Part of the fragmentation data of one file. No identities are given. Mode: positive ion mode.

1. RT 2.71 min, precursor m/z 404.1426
Ion m/z	abundance
404.1425	100

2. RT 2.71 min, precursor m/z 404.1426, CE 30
Ion m/z	abundance
136.0618	100
268.1039	46

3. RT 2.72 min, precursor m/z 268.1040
Ion m/z	abundance
268.1041	100

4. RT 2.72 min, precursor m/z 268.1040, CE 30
Ion m/z	abundance
136.0618	100

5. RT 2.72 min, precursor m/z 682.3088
Ion m/z	abundance
682.3088	100

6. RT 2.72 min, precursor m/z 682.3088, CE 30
Ion m/z	abundance
119.0857	2
136.0618	100
268.1039	61

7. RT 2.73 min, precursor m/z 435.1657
Ion m/z	abundance
435.1658	100

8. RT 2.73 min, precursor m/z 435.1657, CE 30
Ion m/z	abundance
136.0618	100
168.0688	18
268.1038	74

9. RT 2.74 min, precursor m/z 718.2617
Ion m/z	abundance
718.2615	100

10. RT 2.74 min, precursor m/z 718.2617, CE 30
Ion m/z	abundance
67.0548	2
95.0859	3
136.0618	100
209.2019	2
268.1039	75
577.5178	6

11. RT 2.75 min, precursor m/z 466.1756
Ion m/z	abundance
466.1755	100

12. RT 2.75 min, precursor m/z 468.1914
Ion m/z	abundance
468.1913	100

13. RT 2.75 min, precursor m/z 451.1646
Ion m/z	abundance
451.1646	100

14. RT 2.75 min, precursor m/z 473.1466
Ion m/z	abundance
473.1465	100

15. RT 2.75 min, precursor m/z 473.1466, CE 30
Ion m/z	abundance
59.0610	2
209.1999	1
209.2043	1
409.1426	1
409.1453	1
409.1748	48
409.2059	1
417.0826	1
473.1462	100

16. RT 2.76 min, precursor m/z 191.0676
Ion m/z	abundance
191.0676	100

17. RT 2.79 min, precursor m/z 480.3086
Ion m/z	abundance
480.3087	100

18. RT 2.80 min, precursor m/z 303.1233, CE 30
Ion m/z	abundance
120.0134	2
136.0617	100
168.0687	86
196.1728	2
209.2068	2

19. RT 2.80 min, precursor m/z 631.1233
Ion m/z	abundance
631.1233	100

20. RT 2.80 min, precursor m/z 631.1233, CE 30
Ion m/z	abundance
175.0225	100
193.0332	11
209.2013	3
209.2067	2
327.0556	19

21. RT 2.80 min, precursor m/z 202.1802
Ion m/z	abundance
202.1802	100

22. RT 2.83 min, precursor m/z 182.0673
Ion m/z	abundance
178.0723	52
182.0673	100

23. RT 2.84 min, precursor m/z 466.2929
Ion m/z	abundance
466.2930	100

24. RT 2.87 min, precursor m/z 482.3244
Ion m/z	abundance
482.3242	100

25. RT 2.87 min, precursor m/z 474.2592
Ion m/z	abundance
474.2592	100

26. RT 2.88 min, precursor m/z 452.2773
Ion m/z	abundance
452.2773	100

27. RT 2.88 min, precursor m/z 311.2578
Ion m/z	abundance
311.2579	100

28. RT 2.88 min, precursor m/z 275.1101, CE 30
Ion m/z	abundance
62.0075	3
64.0293	5
71.0796	5
129.1501	4
209.2073	7
256.7711	5
265.0314	4
265.9690	4
275.1100	100

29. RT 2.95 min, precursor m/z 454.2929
Ion m/z	abundance
454.2927	100

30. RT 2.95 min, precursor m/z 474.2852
Ion m/z	abundance
474.2852	100
